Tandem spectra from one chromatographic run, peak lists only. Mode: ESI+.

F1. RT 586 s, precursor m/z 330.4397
#mz,I
156.022,91
213.020,42
239.178,74
265.929,364
268.145,32
282.147,41
285.084,136
292.960,81
294.294,1000
295.269,446
300.278,288
311.233,83
312.175,475
313.333,544

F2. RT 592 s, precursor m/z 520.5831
#mz,I
184.034,1000
185.059,55
211.083,21
327.024,22
402.056,21
461.263,30
486.680,26
489.140,25
493.795,45
501.266,58
502.286,689
503.350,277
504.277,57
509.671,42

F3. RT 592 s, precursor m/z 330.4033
#mz,I
100.102,277
124.984,202
167.930,182
169.086,185
213.054,514
235.035,224
279.103,198
283.079,399
284.060,183
294.275,684
308.866,188
311.059,570
312.267,1000
313.159,183

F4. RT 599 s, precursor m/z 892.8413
#mz,I
328.161,118
575.263,136
656.236,120
730.347,1000
731.327,217
738.353,193
756.313,599
774.306,183
794.437,128
820.305,140
838.399,419
856.423,741
874.401,734
875.384,204

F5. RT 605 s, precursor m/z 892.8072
#mz,I
328.197,278
728.370,1000
729.347,591
730.311,976
756.292,449
774.370,243
837.450,142
838.367,299
854.445,563
855.367,275
856.467,519
872.393,578
873.360,296
874.372,746

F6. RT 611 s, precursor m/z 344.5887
#mz,I
102.118,454
118.022,44
120.062,1000
121.105,134
122.868,21
218.959,31
226.178,26
245.896,23
281.220,48
282.310,42
300.339,683
301.342,306
327.116,44
335.334,27

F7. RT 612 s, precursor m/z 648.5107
#mz,I
333.964,138
335.168,501
336.223,116
337.215,242
351.141,328
353.185,140
391.948,1000
393.010,271
597.242,112
614.189,185
615.198,467
616.275,223
629.281,281
630.217,203

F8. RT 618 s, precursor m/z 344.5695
#mz,I
160.147,165
232.053,99
237.178,134
240.160,251
244.920,1000
245.779,107
245.959,123
282.210,107
298.219,679
300.329,851
313.182,191
325.242,194
327.122,156
328.097,154

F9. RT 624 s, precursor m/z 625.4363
#mz,I
254.118,348
272.145,744
277.185,619
293.100,322
295.150,1000
296.125,679
328.162,681
375.195,413
553.308,255
590.289,381
606.204,405
607.333,344
608.197,276
609.252,279

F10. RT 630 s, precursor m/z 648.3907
#mz,I
317.132,94
335.179,1000
336.162,477
351.116,181
352.056,91
353.212,83
391.909,315
519.156,90
614.185,101
615.280,101
628.286,199
629.347,363
630.244,171
631.198,332

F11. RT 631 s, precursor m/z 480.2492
#mz,I
320.197,54
337.258,37
339.254,1000
340.225,230
352.130,75
432.066,51
460.188,57
461.265,40
461.927,46
462.282,274
463.288,146
464.148,134
465.431,41
478.353,76

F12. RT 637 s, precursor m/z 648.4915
#mz,I
306.068,21
335.195,1000
336.147,433
337.055,42
351.118,36
353.138,23
391.961,128
392.960,22
614.315,24
616.108,30
628.055,24
630.331,20
631.030,27

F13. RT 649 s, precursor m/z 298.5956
#mz,I
150.178,26
153.052,32
153.990,30
167.928,40
180.052,284
181.007,40
181.836,41
183.115,22
195.990,22
212.241,41
252.204,36
279.295,94
280.077,1000
281.061,223

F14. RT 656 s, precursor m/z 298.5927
#mz,I
143.147,25
166.084,25
180.005,505
181.047,58
183.215,32
184.086,25
222.085,31
243.181,25
261.210,29
262.147,28
268.303,33
279.156,223
280.079,1000
281.012,182

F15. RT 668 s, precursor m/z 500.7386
#mz,I
236.143,73
237.068,26
419.251,23
481.388,81
482.369,1000
483.354,349
484.415,69
485.324,114

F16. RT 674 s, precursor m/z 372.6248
#mz,I
120.118,592
163.171,70
197.178,94
250.085,60
258.975,90
283.338,55
310.289,110
327.239,87
328.376,1000
335.210,59
350.022,85
353.297,593
354.236,126
355.973,120

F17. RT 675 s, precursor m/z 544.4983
#mz,I
173.064,42
175.125,89
187.062,52
199.177,31
251.150,40
269.170,53
285.231,31
351.268,38
377.299,1000
378.311,285
393.305,245
394.298,63
411.273,154
412.371,34

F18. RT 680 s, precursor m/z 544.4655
#mz,I
175.075,189
269.122,75
283.311,72
376.233,93
377.309,1000
378.392,207
382.272,86
393.322,234
411.243,190
412.316,73
525.208,111
526.360,158
527.322,171
529.287,91

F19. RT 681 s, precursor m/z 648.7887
#mz,I
306.195,214
317.157,245
318.115,201
334.907,181
335.210,344
336.070,1000
352.161,638
364.966,169
391.964,295
534.252,288
618.304,465
619.283,274
630.302,452
631.326,225

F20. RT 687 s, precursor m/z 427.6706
#mz,I
147.112,172
175.096,125
267.124,115
283.213,126
285.151,298
303.218,226
307.166,128
321.203,143
339.230,122
363.289,119
381.337,145
391.262,202
409.291,1000
410.306,248

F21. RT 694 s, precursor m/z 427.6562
#mz,I
147.047,106
285.125,270
303.178,298
307.175,113
324.301,190
328.191,134
339.168,220
363.295,111
366.196,255
391.221,198
408.265,124
409.289,1000
410.301,455
411.231,116

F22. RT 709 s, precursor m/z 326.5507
#mz,I
133.080,56
145.116,54
163.022,45
174.116,78
174.897,60
182.022,46
184.053,47
186.217,1000
225.209,45
254.272,41
284.928,51
295.774,111
307.231,186
308.146,42

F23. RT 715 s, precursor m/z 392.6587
#mz,I
131.102,354
145.052,395
159.102,579
172.075,1000
173.125,440
174.097,832
201.129,338
249.120,318
252.139,292
266.257,363
267.142,410
268.153,506
375.297,445
377.233,331

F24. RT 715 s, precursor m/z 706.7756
#mz,I
399.198,167
570.298,100
588.290,347
589.313,98
638.428,73
656.396,127
657.425,210
658.424,76
670.400,337
671.392,134
674.371,66
675.359,73
688.393,1000
689.375,393

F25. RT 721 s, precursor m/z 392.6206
#mz,I
131.044,354
172.111,667
174.149,633
223.133,319
251.085,334
252.125,468
266.186,317
267.144,548
268.160,326
307.129,329
333.103,443
373.330,1000
374.277,534
375.261,472

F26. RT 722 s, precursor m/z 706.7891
#mz,I
393.268,133
479.226,163
588.241,168
589.303,97
625.245,95
638.352,108
656.343,134
657.533,184
670.384,206
671.391,152
672.394,108
674.410,180
688.378,1000
689.364,295

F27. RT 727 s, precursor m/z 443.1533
#mz,I
135.116,158
236.116,151
293.265,214
301.083,175
311.062,158
328.209,158
370.269,180
397.272,220
407.316,465
409.304,230
423.254,679
424.333,299
425.325,1000
426.322,523

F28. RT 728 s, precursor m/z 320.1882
#mz,I
150.154,26
160.958,39
161.984,280
189.979,138
272.084,122
287.012,30
289.048,26
290.090,1000
291.124,44

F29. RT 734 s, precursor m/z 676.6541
#mz,I
236.054,71
336.156,791
337.144,205
350.201,456
351.236,94
449.258,142
463.252,354
549.243,400
550.221,103
557.494,64
563.283,1000
564.288,255
641.329,92
659.406,65

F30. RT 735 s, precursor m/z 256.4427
#mz,I
100.963,170
102.116,1000
116.055,669
119.014,129
144.132,166
145.160,251
158.169,300
168.928,140
172.059,262
175.084,120
219.165,474
226.992,129
237.127,328
238.287,133

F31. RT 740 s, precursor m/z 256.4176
#mz,I
102.072,64
130.157,64
149.119,143
153.123,65
157.079,99
158.193,71
163.108,91
171.092,114
185.112,107
213.046,103
219.174,708
220.253,112
237.180,1000
238.212,142

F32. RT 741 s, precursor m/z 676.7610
#mz,I
336.170,391
350.149,193
380.290,1000
481.212,228
549.346,190
563.247,344
564.268,156
600.328,195
639.329,130
641.294,173
656.382,142
657.373,266
658.403,154
659.339,301

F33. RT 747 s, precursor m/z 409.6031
#mz,I
199.120,77
211.124,683
212.106,90
213.145,74
225.158,92
251.139,125
253.140,61
267.152,89
269.155,1000
270.160,209
285.132,98
321.137,67
391.264,202
392.278,89

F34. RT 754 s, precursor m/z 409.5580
#mz,I
199.115,77
211.109,560
212.098,81
225.147,59
251.137,65
253.107,63
265.110,77
267.178,66
269.141,1000
270.140,123
281.247,68
285.084,69
391.282,172
393.264,70

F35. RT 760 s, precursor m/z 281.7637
#mz,I
121.122,60
149.115,93
153.048,131
163.116,59
177.094,53
180.019,1000
181.041,105
182.081,77
245.164,165
247.231,355
252.161,61
263.216,407
264.221,67
265.204,237

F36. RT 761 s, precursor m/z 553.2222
#mz,I
373.192,87
385.199,206
385.781,183
386.197,1000
386.705,604
387.228,322
387.656,123
393.170,65
419.204,138
420.142,101
533.354,118
534.215,82
535.261,96
536.298,72

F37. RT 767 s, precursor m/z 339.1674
#mz,I
170.977,511
185.000,520
186.970,301
188.928,389
198.970,433
211.060,295
213.010,310
225.024,1000
226.959,371
239.000,867
240.078,272
253.013,334
281.053,277
333.085,291

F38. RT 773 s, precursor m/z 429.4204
#mz,I
257.166,88
269.161,42
283.250,97
287.158,73
315.209,63
323.234,46
365.335,101
375.365,47
383.325,358
384.326,85
393.298,497
394.261,136
411.272,1000
412.316,196

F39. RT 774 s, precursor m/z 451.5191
#mz,I
149.024,707
151.050,557
195.934,523
235.049,345
295.210,338
323.124,660
324.134,1000
325.268,506
355.160,363
367.329,433
369.280,385
426.252,348
433.225,891
435.300,482

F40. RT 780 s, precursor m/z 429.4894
#mz,I
257.205,44
283.213,45
286.155,46
287.152,93
315.146,53
365.284,65
375.342,50
383.268,252
385.348,45
393.250,428
394.292,107
410.327,115
411.280,1000
412.277,167

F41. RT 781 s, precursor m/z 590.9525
#mz,I
298.098,40
411.353,1000
412.329,336
429.374,180
451.317,38
553.393,490
554.422,188
555.324,56
556.357,100
559.352,68
573.232,58
574.267,169
574.441,44
589.362,54

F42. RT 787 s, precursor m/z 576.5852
#mz,I
266.151,74
280.149,47
428.255,43
508.294,49
509.310,54
511.313,72
526.370,103
527.329,114
529.333,249
530.345,80
540.300,166
541.309,48
558.303,1000
559.281,319

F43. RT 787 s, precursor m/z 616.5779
#mz,I
177.949,288
207.948,860
292.106,1000
303.210,362
342.172,322
441.184,307
470.132,374
498.163,459
528.243,394
569.266,404
580.285,659
581.382,422
598.333,702
599.353,421

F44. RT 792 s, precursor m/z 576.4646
#mz,I
266.118,55
278.190,96
296.143,58
508.273,54
526.246,82
527.358,69
529.248,175
530.332,72
539.335,81
540.286,116
541.272,95
557.332,453
558.295,1000
559.317,296

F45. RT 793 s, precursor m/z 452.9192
#mz,I
173.104,21
309.123,99
312.340,1000
313.358,230
325.022,44
411.153,90
413.116,41
432.165,30
432.457,46
433.054,25
434.461,23
450.290,30

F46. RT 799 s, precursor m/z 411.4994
#mz,I
173.079,54
175.115,72
191.093,196
201.057,30
213.195,40
215.123,74
231.090,54
267.145,71
269.177,50
309.168,21
323.212,42
393.295,1000
394.277,287
395.282,33

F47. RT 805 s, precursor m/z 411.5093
#mz,I
173.070,98
175.040,94
191.053,172
201.070,44
215.089,76
216.030,50
231.135,74
267.144,58
269.104,53
383.339,50
392.412,67
393.296,1000
394.298,350
395.218,60

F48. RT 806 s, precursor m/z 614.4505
#mz,I
292.089,37
331.118,109
336.084,1000
337.142,67
414.149,25
524.234,33
525.363,40
528.254,26
567.258,26
585.361,40
586.273,194
594.373,29
595.403,32
596.468,25

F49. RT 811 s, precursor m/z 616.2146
#mz,I
207.949,563
291.935,156
293.071,147
307.100,173
336.079,1000
337.263,234
377.209,144
441.238,156
483.202,247
498.204,261
524.297,220
586.235,279
597.431,172
598.242,195

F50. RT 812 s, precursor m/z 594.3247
#mz,I
261.203,52
296.031,213
296.156,74
297.023,57
476.229,93
476.376,51
493.225,64
511.380,80
527.319,64
529.215,70
558.268,355
559.358,108
576.329,1000
577.333,268

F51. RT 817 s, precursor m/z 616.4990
#mz,I
208.042,180
290.097,94
296.127,115
320.085,488
336.110,1000
337.107,524
414.161,253
415.246,101
580.232,132
586.270,143
597.331,346
598.139,146
598.445,304
614.418,526

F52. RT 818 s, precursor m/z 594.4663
#mz,I
207.987,158
292.052,142
296.119,502
337.124,96
447.346,107
476.244,120
529.243,135
556.367,209
558.300,448
559.374,126
574.349,301
575.401,117
576.321,1000
577.317,407

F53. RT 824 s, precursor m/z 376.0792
#mz,I
157.088,127
195.102,84
209.098,167
211.133,73
223.125,254
235.071,111
249.133,1000
250.151,366
251.156,698
252.095,167
263.098,101
277.176,176
291.190,98
305.193,118

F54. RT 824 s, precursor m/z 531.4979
#mz,I
195.040,1000
196.004,106
251.077,263
252.076,29
336.112,22
337.298,173
338.245,35
359.215,262
360.177,34
361.136,22
395.161,30
452.302,22
520.781,33
529.374,267

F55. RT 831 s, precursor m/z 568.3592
#mz,I
184.084,47
278.077,24
296.104,1000
297.137,141
298.158,67
314.118,95
532.348,195
533.415,44
550.329,133
551.322,89
552.374,22

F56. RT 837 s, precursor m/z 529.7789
#mz,I
205.991,317
276.053,263
279.960,332
288.084,256
296.147,1000
305.067,630
314.075,233
359.054,215
359.276,274
392.085,224
484.273,226
485.450,235
493.239,268
512.404,361

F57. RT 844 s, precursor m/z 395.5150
#mz,I
251.175,307
253.185,210
269.178,553
270.206,97
271.181,185
293.221,408
297.163,86
307.266,257
311.182,854
312.224,254
325.211,181
335.195,114
377.282,1000
378.305,253

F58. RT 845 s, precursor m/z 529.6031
#mz,I
180.049,695
296.094,839
297.156,399
314.086,1000
315.081,400
343.160,226
452.193,298
483.204,447
485.197,694
486.261,516
510.230,446
511.153,323
511.420,376
518.760,345

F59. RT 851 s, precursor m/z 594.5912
#mz,I
280.124,156
296.114,1000
297.135,140
298.127,172
314.106,153
513.322,188
531.334,226
535.349,104
558.339,371
559.299,127
560.363,309
576.345,253
577.326,226
578.356,404

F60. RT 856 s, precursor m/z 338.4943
#mz,I
106.116,101
134.077,1000
135.053,87
170.024,26
226.162,74
227.106,22
252.201,28
256.199,69
266.133,243
267.136,695
268.228,66
281.253,38
282.154,52
319.272,43

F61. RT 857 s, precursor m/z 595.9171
#mz,I
296.120,1000
297.126,150
298.117,382
312.068,87
314.144,173
478.139,99
531.311,78
540.217,93
558.275,341
559.388,230
560.317,280
576.300,385
578.363,616
579.296,182

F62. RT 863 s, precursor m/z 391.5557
#mz,I
113.055,82
148.990,1000
150.017,58
166.995,243
167.963,34
260.886,25
279.062,342
279.829,23
280.100,21

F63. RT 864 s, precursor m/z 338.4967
#mz,I
134.110,1000
135.131,120
149.117,81
170.138,122
174.919,68
207.178,96
226.174,98
226.945,73
256.287,243
266.151,264
267.153,494
280.227,126
282.180,248
321.205,90

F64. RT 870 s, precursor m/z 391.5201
#mz,I
113.103,100
149.014,1000
150.063,80
166.975,269
167.969,32
172.959,40
260.790,34
268.214,122
269.123,36
279.093,317
280.051,81
321.037,35
337.272,34
373.172,54

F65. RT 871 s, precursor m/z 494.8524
#mz,I
239.034,153
270.283,1000
283.056,209
297.273,103
338.292,107
355.053,114
395.313,113
433.348,523
435.387,133
459.414,116
466.303,111
475.474,139
476.453,200
477.301,212

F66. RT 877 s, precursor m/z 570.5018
#mz,I
184.061,43
296.096,1000
297.119,112
314.121,115
315.117,20
535.345,22

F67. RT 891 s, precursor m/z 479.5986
#mz,I
197.082,1000
198.052,213
237.178,41
279.803,46
369.106,47
378.292,49
387.803,35
405.364,38
419.931,46
441.303,50
451.929,46
461.370,211
462.272,35
463.380,55

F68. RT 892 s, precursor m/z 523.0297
#mz,I
265.289,116
270.293,1000
271.279,146
298.337,791
299.351,313
368.110,63
399.216,77
465.326,115
496.238,64
503.523,91
504.338,165
505.290,199
506.349,224
513.373,82

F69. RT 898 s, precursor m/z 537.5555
#mz,I
197.063,141
198.074,26
213.034,66
255.123,1000
256.115,142
491.359,146
492.406,51
520.418,24

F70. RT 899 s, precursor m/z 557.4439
#mz,I
272.054,440
302.155,379
348.115,341
371.178,291
414.339,374
431.196,520
498.427,365
518.428,242
526.259,1000
537.337,624
537.524,551
538.420,295
539.270,250
555.392,858

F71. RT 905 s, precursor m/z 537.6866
#mz,I
197.080,129
213.128,133
255.080,1000
256.147,119
395.180,27
491.468,56
492.415,31

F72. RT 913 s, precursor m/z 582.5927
#mz,I
272.107,466
313.176,318
443.333,308
445.321,1000
446.229,178
508.310,229
552.300,817
553.332,247
562.483,259
563.529,661
564.272,177
564.564,514
565.408,229
580.523,345

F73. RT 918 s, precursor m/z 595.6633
#mz,I
213.081,45
255.124,320
256.139,43
271.093,190
272.203,39
313.164,1000
314.195,163
537.407,20

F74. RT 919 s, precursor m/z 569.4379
#mz,I
213.094,50
255.145,308
256.089,47
271.102,205
272.237,38
311.173,67
312.261,61
313.162,1000
314.134,121
371.026,34
469.374,25
495.302,41
523.390,27
535.429,30

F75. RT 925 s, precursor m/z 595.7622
#mz,I
213.098,37
255.116,271
256.142,20
271.156,204
313.167,1000
314.118,178

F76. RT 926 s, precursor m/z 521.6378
#mz,I
239.056,813
240.080,88
242.090,63
294.241,75
295.152,65
298.281,70
421.178,67
461.329,1000
462.332,398
463.299,70
502.435,271
502.596,127
503.368,92
505.286,125

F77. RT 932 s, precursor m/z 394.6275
#mz,I
115.109,32
134.108,1000
135.119,100
252.084,45
282.224,64
308.193,25
322.290,292
323.221,518
324.247,52

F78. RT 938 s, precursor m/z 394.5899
#mz,I
134.095,1000
135.145,80
211.148,92
251.170,119
252.223,89
267.116,192
268.145,958
269.121,259
283.146,81
309.208,94
322.233,259
323.219,471
335.211,104
375.269,87

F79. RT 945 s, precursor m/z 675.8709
#mz,I
263.143,250
301.991,148
323.262,699
336.282,159
391.154,198
419.168,625
420.243,226
447.299,197
489.232,222
541.281,1000
542.338,407
587.364,239
638.474,195
657.410,264

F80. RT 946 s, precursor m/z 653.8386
#mz,I
255.152,22
271.109,95
313.151,302
314.227,55
317.197,40
329.172,206
330.180,35
371.193,1000
372.208,153
373.147,23

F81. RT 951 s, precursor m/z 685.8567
#mz,I
197.210,170
220.990,97
292.241,102
332.115,91
386.461,229
413.272,138
429.168,189
431.223,604
489.338,514
497.491,98
515.375,1000
544.241,472
611.398,161
639.584,144

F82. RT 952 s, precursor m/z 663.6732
#mz,I
495.245,234
496.282,127
497.220,34
551.304,730
552.328,297
553.319,43
607.338,1000
608.296,229

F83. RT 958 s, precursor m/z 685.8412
#mz,I
329.186,116
363.272,111
371.202,318
372.205,117
387.162,277
388.202,161
429.267,1000
430.232,238
430.392,206
453.772,104
515.380,215
540.209,96
611.245,106
623.147,165

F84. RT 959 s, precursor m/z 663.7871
#mz,I
495.248,186
496.211,120
551.291,677
552.293,319
553.295,74
607.330,1000
608.324,290
609.354,25

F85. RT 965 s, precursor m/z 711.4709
#mz,I
329.164,136
371.218,275
372.201,61
387.203,281
388.239,57
429.255,1000
430.263,175
608.464,27
641.499,21
664.383,175
665.419,34

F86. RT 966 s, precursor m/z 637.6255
#mz,I
237.010,24
295.136,70
297.107,129
313.217,47
355.192,495
356.231,63
359.216,21
519.377,195
520.372,75
535.351,52
553.326,33
577.415,1000
578.422,306
579.442,69

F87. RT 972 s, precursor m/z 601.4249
#mz,I
206.991,40
349.124,924
350.199,142
351.118,47
415.085,39
429.312,103
459.411,110
545.337,65
548.647,59
564.500,43
567.412,39
582.574,70
583.173,78
599.458,1000

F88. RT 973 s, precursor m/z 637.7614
#mz,I
237.110,40
295.150,125
297.118,104
313.049,51
355.165,566
356.241,70
519.434,163
520.406,93
521.427,29
535.359,54
577.409,1000
578.332,190
578.510,111
579.391,48

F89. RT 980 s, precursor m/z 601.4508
#mz,I
268.897,145
319.149,139
349.125,630
350.236,203
351.187,229
415.244,244
417.339,182
429.268,308
543.429,180
545.326,138
582.449,306
583.336,285
584.385,173
599.458,1000

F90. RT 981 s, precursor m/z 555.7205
#mz,I
237.131,25
273.066,26
327.225,26
461.357,192
462.411,33
519.386,1000
520.350,247
521.427,46

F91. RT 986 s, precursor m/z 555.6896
#mz,I
237.153,21
273.042,38
371.169,22
461.367,198
462.394,36
519.375,1000
520.393,240
521.355,47
537.509,20

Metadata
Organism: Fungi
Acquired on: amaZon X
Preparation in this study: Crude extracts of fungal strains in pure culture analysed by UPLC-ESI-MS/MS on an amaZon X ion trap.
Sample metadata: material: crude extract of pure fungal culture; method: UPLC-ESI-MS/MS, amaZon X; setting: root endosphere isolate
Title: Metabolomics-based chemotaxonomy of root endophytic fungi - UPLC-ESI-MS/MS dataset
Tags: Endophytes, Fungi
